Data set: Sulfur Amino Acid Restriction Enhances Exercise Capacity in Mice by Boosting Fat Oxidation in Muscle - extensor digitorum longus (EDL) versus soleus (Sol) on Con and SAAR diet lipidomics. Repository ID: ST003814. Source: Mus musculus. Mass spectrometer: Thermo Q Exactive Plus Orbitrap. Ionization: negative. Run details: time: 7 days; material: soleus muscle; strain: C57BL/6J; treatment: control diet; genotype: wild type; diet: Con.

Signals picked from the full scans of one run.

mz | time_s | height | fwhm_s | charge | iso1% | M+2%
226.824 | 1124 | 1.0e5 | 107 | - | - | -
533.530 | 1126 | 1.5e5 | 10 | - | - | -
819.650 | 1126 | 1.1e5 | 126 | - | - | -
683.597 | 1127 | 2.3e5 | 63 | - | - | -
995.789 | 1127 | 1.1e5 | 71 | - | - | -
742.983 | 1127 | 1.1e5 | 31 | - | - | -
957.959 | 1127 | 1.0e5 | 15 | - | - | -
881.473 | 1128 | 5.6e5 | 13 | 1 | 53 | -
854.457 | 1128 | 3.0e5 | 13 | 1 | 42 | 44
978.464 | 1128 | 1.3e5 | 8 | - | - | -
759.962 | 1128 | 1.1e5 | 35 | - | - | -
739.520 | 1130 | 1.9e5 | 8 | 1 | 57 | -
760.276 | 1130 | 1.2e5 | 20 | - | - | -
250.054 | 1130 | 9.8e4 | 73 | - | - | -
383.143 | 1133 | 1.1e5 | 56 | - | - | -
653.481 | 1134 | 5.1e5 | 18 | 1 | 53 | -
780.746 | 1134 | 2.2e5 | 13 | - | - | -
824.772 | 1134 | 1.6e5 | 14 | 1 | 59 | -
795.592 | 1134 | 1.2e5 | 31 | - | - | -
863.793 | 1134 | 1.0e5 | 10 | - | - | -
765.610 | 1135 | 3.5e5 | 126 | - | - | -
723.723 | 1135 | 2.5e5 | 24 | 1 | 56 | -
833.643 | 1135 | 2.2e5 | 11 | 1 | 68 | 50
729.677 | 1135 | 1.5e5 | 10 | - | - | -
758.946 | 1135 | 1.4e5 | 11 | 1 | 48 | -
474.007 | 1135 | 1.2e5 | 22 | - | - | -
888.804 | 1135 | 1.0e5 | 14 | - | - | -
535.546 | 1137 | 5.2e5 | 26 | 1 | 37 | -
468.282 | 1137 | 3.0e5 | 47 | 1 | 39 | -
778.593 | 1137 | 3.0e5 | 64 | - | - | -
760.288 | 1137 | 1.8e5 | 11 | 1 | 49 | -
490.302 | 1137 | 1.6e5 | 40 | - | - | -
321.211 | 1137 | 1.5e5 | 88 | - | - | -
792.745 | 1137 | 1.4e5 | 7 | - | - | -
369.127 | 1137 | 1.2e5 | 64 | - | - | -
472.011 | 1137 | 1.1e5 | 21 | - | - | -
312.172 | 1138 | 6.0e5 | 113 | - | - | -
453.205 | 1138 | 2.5e5 | 43 | - | - | -
709.709 | 1138 | 1.7e5 | 29 | 1 | 67 | -
864.803 | 1138 | 1.3e5 | 14 | - | - | -
396.146 | 1140 | 1.8e5 | 36 | - | - | -
566.128 | 1140 | 1.8e5 | 50 | - | - | -
790.632 | 1140 | 1.4e5 | 96 | - | - | -
927.948 | 1141 | 2.2e5 | 14 | 1 | 73 | -
441.264 | 1141 | 1.4e5 | 38 | - | - | -
568.125 | 1141 | 1.4e5 | 53 | - | - | -
397.226 | 1141 | 1.3e5 | 103 | - | - | -
337.206 | 1141 | 1.1e5 | 81 | - | - | -
424.178 | 1141 | 1.1e5 | 39 | - | - | -
767.685 | 1141 | 1.0e5 | 22 | - | - | -
859.658 | 1142 | 6.5e5 | 10 | 1 | 61 | 50
340.203 | 1142 | 4.9e5 | 85 | - | - | -
933.675 | 1142 | 1.6e5 | 10 | 1 | 87 | -
746.514 | 1142 | 1.0e5 | 54 | - | - | -
794.761 | 1144 | 2.2e5 | 8 | 1 | 65 | -
501.206 | 1144 | 2.0e5 | 43 | 1 | 34 | -
838.788 | 1144 | 1.6e5 | 10 | 1 | 53 | -
411.158 | 1145 | 9.2e5 | 54 | 1 | 24 | 29
693.532 | 1145 | 6.6e5 | 8 | 1 | 56 | -
883.660 | 1145 | 3.3e5 | 17 | 1 | 63 | -
676.707 | 1145 | 1.9e5 | 40 | - | - | -
455.166 | 1145 | 1.6e5 | 56 | - | - | -
809.644 | 1147 | 1.7e5 | 8 | 1 | 59 | -
916.574 | 1147 | 1.2e5 | 8 | - | - | -
223.840 | 1147 | 1.1e5 | 43 | - | - | -
341.223 | 1147 | 9.9e4 | 17 | - | - | -
718.614 | 1148 | 5.1e5 | 100 | - | - | -
959.691 | 1148 | 2.1e5 | 10 | 1 | 70 | 49
692.560 | 1148 | 2.1e5 | 40 | - | - | -
689.719 | 1148 | 1.9e5 | 29 | 1 | 56 | -
731.611 | 1148 | 1.2e5 | 38 | - | - | -
298.943 | 1148 | 1.1e5 | 28 | - | - | -
741.692 | 1148 | 1.0e5 | 29 | - | - | -
909.675 | 1149 | 8.6e5 | 13 | 1 | 73 | -
549.562 | 1149 | 7.3e5 | 28 | 1 | 44 | -
667.496 | 1149 | 4.6e5 | 14 | 1 | 45 | -
463.283 | 1149 | 2.3e5 | 54 | 1 | 38 | -
733.567 | 1149 | 1.8e5 | 45 | - | - | -
835.660 | 1151 | 8.5e5 | 8 | 1 | 56 | 41
984.879 | 1151 | 1.3e5 | 67 | - | - | -
512.289 | 1151 | 1.1e5 | 39 | - | - | -
845.726 | 1152 | 1.8e5 | 14 | 1 | 53 | -
882.488 | 1152 | 1.6e5 | 11 | - | - | -
765.771 | 1152 | 1.5e5 | 25 | 1 | 52 | -
990.760 | 1152 | 1.0e5 | 10 | - | - | -
751.756 | 1154 | 1.3e5 | 21 | 1 | 58 | -
938.709 | 1155 | 4.3e5 | 28 | - | - | -
717.750 | 1155 | 3.4e5 | 36 | 1 | 48 | -
909.505 | 1155 | 3.4e5 | 11 | 1 | 45 | -
804.366 | 1155 | 2.1e5 | 17 | 1 | 52 | 69
935.735 | 1155 | 1.8e5 | 10 | 1 | 70 | -
723.594 | 1155 | 1.1e5 | 25 | - | - | -
935.691 | 1156 | 8.0e5 | 11 | 1 | 72 | -
703.735 | 1156 | 4.1e5 | 33 | 1 | 57 | -
959.735 | 1156 | 1.3e5 | 11 | - | - | -
871.741 | 1158 | 2.1e5 | 17 | 1 | 64 | -
626.548 | 1158 | 1.1e5 | 38 | - | - | -
699.620 | 1159 | 6.1e5 | 31 | 1 | 45 | 43
446.103 | 1159 | 1.5e5 | 43 | - | - | -
885.720 | 1159 | 1.5e5 | 10 | 1 | 58 | -
659.550 | 1159 | 1.3e5 | 86 | - | - | -
485.270 | 1159 | 1.0e5 | 22 | - | - | -
719.617 | 1161 | 1.6e5 | 42 | - | - | -
598.517 | 1161 | 1.3e5 | 38 | - | - | -
717.573 | 1161 | 1.1e5 | 21 | - | - | -
444.106 | 1162 | 1.8e5 | 39 | - | - | -
219.892 | 1162 | 1.4e5 | 81 | - | - | -
969.995 | 1162 | 1.3e5 | 11 | 1 | 70 | -
599.530 | 1162 | 1.1e5 | 24 | - | - | -
961.706 | 1163 | 6.0e5 | 8 | 1 | 68 | 56
691.556 | 1163 | 4.1e5 | 46 | - | - | -
989.803 | 1163 | 1.9e5 | 17 | 1 | 72 | -
693.555 | 1163 | 1.3e5 | 27 | - | - | -
368.242 | 1163 | 1.2e5 | 38 | - | - | -
221.889 | 1163 | 1.1e5 | 106 | - | - | -
911.735 | 1165 | 6.1e5 | 10 | 1 | 58 | -
563.578 | 1165 | 2.9e5 | 15 | 1 | 44 | -
985.751 | 1165 | 1.4e5 | 6 | 1 | 90 | -
416.075 | 1165 | 1.4e5 | 31 | - | - | -
291.989 | 1165 | 1.2e5 | 98 | - | - | -
571.498 | 1165 | 1.2e5 | 28 | - | - | -
220.147 | 1165 | 1.1e5 | 43 | - | - | -
988.724 | 1165 | 1.0e5 | 6 | - | - | -
745.781 | 1166 | 2.4e5 | 38 | 1 | 60 | -
418.072 | 1168 | 1.2e5 | 34 | - | - | -
940.724 | 1169 | 4.2e5 | 11 | 1 | 62 | -
837.675 | 1169 | 2.0e5 | 10 | 1 | 59 | -
423.260 | 1169 | 1.9e5 | 34 | - | - | -
395.228 | 1169 | 1.8e5 | 39 | - | - | -
731.765 | 1169 | 1.4e5 | 32 | 1 | 63 | -
223.840 | 1169 | 1.2e5 | 54 | - | - | -
861.720 | 1169 | 1.1e5 | 7 | - | - | -
253.145 | 1170 | 1.3e5 | 75 | - | - | -
299.223 | 1170 | 1.2e5 | 92 | - | - | -
255.160 | 1170 | 1.2e5 | 70 | - | - | -
215.129 | 1172 | 3.7e5 | 84 | - | - | -
437.276 | 1172 | 1.7e5 | 68 | - | - | -
873.756 | 1173 | 1.5e5 | 14 | - | - | -
821.643 | 1173 | 1.2e5 | 34 | - | - | -
270.216 | 1174 | 1.0e5 | 15 | - | - | -
887.735 | 1176 | 5.6e5 | 8 | 1 | 64 | -
937.701 | 1176 | 5.2e5 | 29 | - | - | -
961.751 | 1176 | 4.4e5 | 10 | 1 | 71 | -
577.593 | 1176 | 3.6e5 | 17 | 1 | 40 | -
759.796 | 1176 | 1.7e5 | 38 | 1 | 62 | -
241.181 | 1176 | 1.2e5 | 91 | - | - | -
361.277 | 1176 | 1.1e5 | 40 | - | - | -
523.276 | 1176 | 1.1e5 | 63 | - | - | -
934.565 | 1177 | 4.2e5 | 11 | 1 | 58 | -
209.155 | 1177 | 1.4e5 | 86 | - | - | -
733.628 | 1179 | 6.4e5 | 10 | 1 | 52 | -
963.721 | 1179 | 3.3e5 | 8 | 1 | 79 | 59
339.145 | 1179 | 1.0e5 | 64 | - | - | -
987.766 | 1180 | 2.9e5 | 10 | 1 | 71 | -
283.192 | 1181 | 2.1e5 | 82 | - | - | -
366.271 | 1183 | 1.5e5 | 88 | - | - | -
535.312 | 1183 | 1.3e5 | 60 | - | - | -
477.234 | 1183 | 1.2e5 | 42 | - | - | -
415.198 | 1184 | 1.5e5 | 70 | - | - | -
387.166 | 1184 | 1.2e5 | 66 | - | - | -
475.219 | 1184 | 1.0e5 | 66 | - | - | -
219.855 | 1186 | 5.7e5 | 78 | - | - | -
553.875 | 1186 | 4.2e5 | 91 | 1 | 22 | -
223.850 | 1186 | 1.9e5 | 71 | - | - | -
375.202 | 1186 | 1.8e5 | 63 | - | - | -
476.338 | 1186 | 1.2e5 | 39 | - | - | -
249.078 | 1186 | 1.2e5 | 70 | - | - | -
329.233 | 1186 | 1.2e5 | 89 | - | - | -
501.271 | 1186 | 1.1e5 | 26 | - | - | -
503.286 | 1186 | 1.1e5 | 56 | - | - | -
551.361 | 1186 | 1.0e5 | 59 | - | - | -
221.852 | 1187 | 5.6e5 | 81 | - | - | -
329.161 | 1187 | 3.6e5 | 66 | - | - | -
211.134 | 1187 | 1.7e5 | 77 | - | - | -
347.135 | 1187 | 1.1e5 | 86 | - | - | -
365.267 | 1188 | 6.0e5 | 85 | - | - | -
338.240 | 1188 | 1.7e5 | 73 | - | - | -
445.208 | 1188 | 1.5e5 | 74 | - | - | -
371.208 | 1188 | 1.3e5 | 77 | - | - | -
451.843 | 1188 | 1.2e5 | 71 | - | - | -
253.827 | 1188 | 1.2e5 | 155 | - | - | -
251.129 | 1188 | 1.1e5 | 74 | - | - | -
563.307 | 1188 | 1.1e5 | 63 | - | - | -
313.202 | 1188 | 1.1e5 | 80 | - | - | -
393.213 | 1188 | 1.0e5 | 31 | - | - | -
549.292 | 1188 | 9.8e4 | 18 | - | - | -
249.150 | 1190 | 5.5e5 | 67 | - | - | -
942.740 | 1190 | 3.4e5 | 14 | 1 | 63 | -
389.182 | 1190 | 1.9e5 | 66 | - | - | -
591.609 | 1190 | 1.5e5 | 14 | - | - | -
355.177 | 1190 | 1.2e5 | 82 | - | - | -
223.081 | 1190 | 1.0e5 | 61 | - | - | -
286.036 | 1190 | 9.8e4 | 21 | - | - | -
313.218 | 1191 | 3.1e5 | 13 | - | - | -
327.254 | 1191 | 1.3e5 | 121 | - | - | -
459.260 | 1191 | 1.2e5 | 66 | - | - | -
700.607 | 1191 | 1.0e5 | 27 | - | - | -
247.170 | 1191 | 1.0e5 | 63 | - | - | -
273.135 | 1193 | 3.4e5 | 91 | - | - | -
429.213 | 1193 | 1.4e5 | 66 | - | - | -
227.165 | 1193 | 1.3e5 | 77 | - | - | -
451.256 | 1193 | 1.2e5 | 61 | - | - | -
471.260 | 1193 | 1.1e5 | 31 | - | - | -
431.193 | 1193 | 1.0e5 | 50 | - | - | -
865.706 | 1194 | 5.5e5 | 10 | 1 | 58 | 42
889.750 | 1194 | 5.5e5 | 8 | 1 | 53 | -
963.766 | 1194 | 3.8e5 | 10 | 1 | 63 | -
939.721 | 1194 | 3.4e5 | 10 | - | - | -
315.145 | 1194 | 2.7e5 | 85 | - | - | -
477.270 | 1194 | 1.4e5 | 63 | - | - | -
269.140 | 1194 | 1.3e5 | 82 | - | - | -
363.252 | 1194 | 1.3e5 | 71 | - | - | -
421.299 | 1194 | 1.3e5 | 59 | - | - | -
443.229 | 1194 | 9.8e4 | 66 | - | - | -
333.156 | 1195 | 4.6e5 | 84 | - | - | -
403.198 | 1195 | 2.3e5 | 67 | - | - | -
275.150 | 1195 | 2.0e5 | 63 | - | - | -
389.218 | 1195 | 1.6e5 | 56 | - | - | -
966.740 | 1195 | 1.6e5 | 14 | 1 | 68 | -
683.594 | 1195 | 1.5e5 | 59 | - | - | -
311.223 | 1195 | 1.4e5 | 78 | - | - | -
491.250 | 1195 | 1.3e5 | 60 | - | - | -
517.302 | 1195 | 1.1e5 | 26 | - | - | -
547.312 | 1195 | 1.0e5 | 60 | - | - | -
317.161 | 1197 | 3.7e5 | 47 | - | - | -
432.340 | 1197 | 2.2e5 | 46 | - | - | -
989.781 | 1197 | 2.0e5 | 14 | 1 | 75 | -
229.145 | 1198 | 3.0e5 | 91 | - | - | -
387.203 | 1198 | 2.7e5 | 64 | - | - | -
345.156 | 1198 | 2.6e5 | 67 | - | - | -
207.031 | 1198 | 1.9e5 | 74 | - | - | -
447.224 | 1198 | 1.9e5 | 66 | - | - | -
243.180 | 1198 | 1.7e5 | 71 | - | - | -
250.145 | 1198 | 1.7e5 | 66 | - | - | -
505.266 | 1198 | 1.5e5 | 63 | - | - | -
465.235 | 1198 | 1.3e5 | 64 | - | - | -
421.209 | 1198 | 1.3e5 | 60 | - | - | -
301.145 | 1198 | 1.2e5 | 59 | - | - | -
385.187 | 1198 | 1.2e5 | 59 | - | - | -
267.124 | 1198 | 1.2e5 | 60 | - | - | -
447.260 | 1198 | 1.1e5 | 63 | - | - | -
298.247 | 1198 | 1.0e5 | 80 | - | - | -
206.034 | 1198 | 1.0e5 | 61 | - | - | -
373.187 | 1200 | 2.8e5 | 63 | - | - | -
748.988 | 1200 | 2.8e5 | 35 | 1 | 47 | 34
430.341 | 1200 | 2.2e5 | 45 | - | - | -
391.198 | 1200 | 2.1e5 | 61 | - | - | -
331.176 | 1200 | 1.9e5 | 68 | - | - | -
449.240 | 1200 | 1.9e5 | 66 | - | - | -
343.212 | 1200 | 1.6e5 | 95 | - | - | -
493.266 | 1200 | 1.5e5 | 49 | - | - | -
747.989 | 1200 | 1.4e5 | 36 | - | - | -
507.281 | 1200 | 1.3e5 | 64 | - | - | -
519.280 | 1200 | 1.3e5 | 66 | - | - | -
393.268 | 1200 | 1.3e5 | 59 | - | - | -
487.255 | 1200 | 1.3e5 | 60 | - | - | -
467.250 | 1200 | 1.2e5 | 60 | - | - | -
241.083 | 1200 | 1.2e5 | 40 | - | - | -
531.281 | 1200 | 1.2e5 | 47 | - | - | -
524.333 | 1200 | 1.1e5 | 71 | - | - | -
333.192 | 1200 | 1.1e5 | 60 | - | - | -
413.218 | 1200 | 9.8e4 | 54 | - | - | -
217.108 | 1201 | 2.0e5 | 73 | - | - | -
699.602 | 1201 | 1.8e5 | 31 | - | - | -
553.911 | 1201 | 1.8e5 | 87 | - | - | -
445.244 | 1201 | 1.7e5 | 61 | - | - | -
433.208 | 1201 | 1.7e5 | 45 | - | - | -
405.286 | 1201 | 1.7e5 | 42 | - | - | -
475.255 | 1201 | 1.7e5 | 64 | - | - | -
433.245 | 1201 | 1.6e5 | 61 | - | - | -
463.256 | 1201 | 1.6e5 | 61 | - | - | -
401.182 | 1201 | 1.5e5 | 71 | - | - | -
407.193 | 1201 | 1.3e5 | 64 | - | - | -
491.287 | 1201 | 1.3e5 | 63 | - | - | -
269.176 | 1201 | 1.2e5 | 67 | - | - | -
746.992 | 1201 | 1.2e5 | 25 | - | - | -
533.297 | 1201 | 1.1e5 | 42 | - | - | -
419.193 | 1201 | 1.1e5 | 60 | - | - | -
517.265 | 1201 | 1.1e5 | 68 | - | - | -
431.337 | 1202 | 7.6e5 | 60 | - | - | -
341.109 | 1202 | 4.2e5 | 66 | - | - | -
241.108 | 1202 | 3.7e5 | 67 | - | - | -
431.229 | 1202 | 2.6e5 | 64 | - | - | -
347.171 | 1202 | 2.3e5 | 63 | - | - | -
357.192 | 1202 | 2.3e5 | 67 | - | - | -
405.213 | 1202 | 2.2e5 | 59 | - | - | -
209.067 | 1202 | 2.1e5 | 35 | - | - | -
437.208 | 1202 | 2.0e5 | 67 | - | - | -
253.093 | 1202 | 1.8e5 | 60 | - | - | -
489.270 | 1202 | 1.7e5 | 61 | - | - | -
359.208 | 1202 | 1.1e5 | 66 | - | - | -
463.219 | 1202 | 1.1e5 | 38 | - | - | -
549.292 | 1202 | 1.1e5 | 8 | - | - | -
281.140 | 1202 | 1.1e5 | 67 | - | - | -
475.291 | 1202 | 1.0e5 | 56 | - | - | -
339.291 | 1202 | 9.8e4 | 60 | - | - | -
337.236 | 1204 | 9.2e5 | 74 | - | - | -
299.259 | 1204 | 2.1e5 | 88 | - | - | -
415.234 | 1204 | 2.0e5 | 42 | - | - | -
503.250 | 1204 | 1.9e5 | 96 | - | - | -
461.240 | 1204 | 1.9e5 | 63 | - | - | -
419.229 | 1204 | 1.6e5 | 61 | - | - | -
459.224 | 1204 | 1.5e5 | 67 | - | - | -
401.218 | 1204 | 1.4e5 | 68 | - | - | -
234.158 | 1204 | 1.3e5 | 66 | - | - | -
479.250 | 1204 | 1.2e5 | 73 | - | - | -
213.186 | 1204 | 1.2e5 | 98 | - | - | -
235.134 | 1204 | 1.2e5 | 63 | - | - | -
239.093 | 1204 | 1.1e5 | 89 | - | - | -
507.354 | 1204 | 1.1e5 | 60 | - | - | -
317.197 | 1204 | 1.1e5 | 78 | - | - | -
761.660 | 1205 | 5.8e5 | 8 | 1 | 71 | 23
235.974 | 1205 | 1.4e5 | 56 | - | - | -
489.235 | 1205 | 1.2e5 | 66 | - | - | -
605.624 | 1208 | 2.1e5 | 28 | - | - | -
962.596 | 1208 | 1.6e5 | 17 | 1 | 55 | -
355.249 | 1208 | 1.0e5 | 11 | - | - | -
243.160 | 1211 | 3.6e5 | 93 | - | - | -
787.828 | 1211 | 2.1e5 | 18 | 1 | 65 | -
423.260 | 1211 | 1.5e5 | 28 | - | - | -
944.756 | 1212 | 7.0e5 | 10 | 1 | 68 | 32
905.737 | 1212 | 1.9e5 | 6 | - | - | -
967.752 | 1212 | 1.5e5 | 14 | 1 | 73 | -
839.620 | 1212 | 1.2e5 | 7 | - | - | -
718.575 | 1212 | 1.2e5 | 7 | - | - | -
970.770 | 1212 | 1.1e5 | 7 | - | - | -
463.282 | 1212 | 1.0e5 | 6 | - | - | -
943.752 | 1214 | 5.5e5 | 8 | - | - | -
967.798 | 1214 | 2.8e5 | 10 | 1 | 58 | -
680.979 | 1214 | 1.1e5 | 110 | - | - | -
377.086 | 1214 | 1.0e5 | 8 | - | - | -
255.363 | 1214 | 1.0e5 | 80 | - | - | -
867.722 | 1215 | 4.9e5 | 8 | 1 | 74 | 42
891.766 | 1215 | 2.8e5 | 8 | 1 | 63 | -
821.642 | 1215 | 1.0e5 | 24 | - | - | -
711.009 | 1216 | 1.2e5 | 88 | - | - | -
606.627 | 1216 | 1.0e5 | 17 | - | - | -
228.161 | 1218 | 1.5e5 | 70 | - | - | -
565.377 | 1218 | 1.4e5 | 60 | - | - | -
431.318 | 1218 | 1.4e5 | 59 | - | - | -
341.233 | 1218 | 1.2e5 | 85 | - | - | -
421.187 | 1218 | 1.1e5 | 54 | - | - | -
297.170 | 1218 | 1.1e5 | 85 | - | - | -
431.193 | 1218 | 1.0e5 | 18 | - | - | -
549.327 | 1218 | 1.0e5 | 67 | - | - | -
449.293 | 1219 | 2.6e5 | 66 | - | - | -
509.314 | 1219 | 1.9e5 | 68 | - | - | -
619.641 | 1219 | 1.3e5 | 33 | - | - | -
417.250 | 1219 | 1.0e5 | 6 | - | - | -
255.197 | 1221 | 2.0e5 | 68 | - | - | -
725.642 | 1221 | 1.5e5 | 61 | - | - | -
491.340 | 1221 | 1.5e5 | 63 | - | - | -
553.282 | 1221 | 1.0e5 | 98 | - | - | -
285.207 | 1222 | 4.1e5 | 92 | - | - | -
379.253 | 1222 | 1.1e5 | 73 | - | - | -
255.103 | 1222 | 1.0e5 | 89 | - | - | -
451.290 | 1223 | 1.6e5 | 68 | - | - | -
476.338 | 1223 | 1.0e5 | 7 | - | - | -
375.167 | 1225 | 1.5e5 | 78 | - | - | -
214.145 | 1225 | 1.4e5 | 78 | - | - | -
234.976 | 1225 | 1.2e5 | 112 | - | - | -
201.113 | 1226 | 4.1e5 | 80 | - | - | -
241.145 | 1228 | 1.9e5 | 93 | - | - | -
801.843 | 1228 | 1.7e5 | 39 | 1 | 52 | -
453.395 | 1228 | 1.0e5 | 117 | - | - | -
699.617 | 1229 | 3.9e5 | 29 | 1 | 61 | -
495.442 | 1229 | 1.0e5 | 92 | - | - | -
969.767 | 1230 | 1.1e5 | 21 | 1 | 82 | -
969.814 | 1232 | 1.9e5 | 8 | 1 | 63 | -
789.691 | 1233 | 2.5e5 | 7 | 1 | 41 | -
990.628 | 1233 | 2.2e5 | 11 | 1 | 48 | -
972.787 | 1236 | 4.9e5 | 13 | 1 | 67 | -
633.656 | 1236 | 4.7e5 | 15 | 1 | 47 | -
907.753 | 1237 | 1.8e5 | 11 | 1 | 80 | 64
933.768 | 1239 | 3.0e5 | 13 | 1 | 83 | 53
971.784 | 1239 | 2.2e5 | 14 | - | - | -
997.766 | 1240 | 1.2e5 | 10 | - | - | -
960.787 | 1240 | 1.1e5 | 10 | 1 | 76 | -
865.580 | 1240 | 1.1e5 | 22 | - | - | -
671.561 | 1241 | 1.2e5 | 8 | - | - | -
758.957 | 1243 | 1.3e5 | 8 | - | - | -
895.753 | 1244 | 8.5e5 | 10 | 1 | 50 | 41
647.671 | 1253 | 2.6e5 | 15 | - | - | -
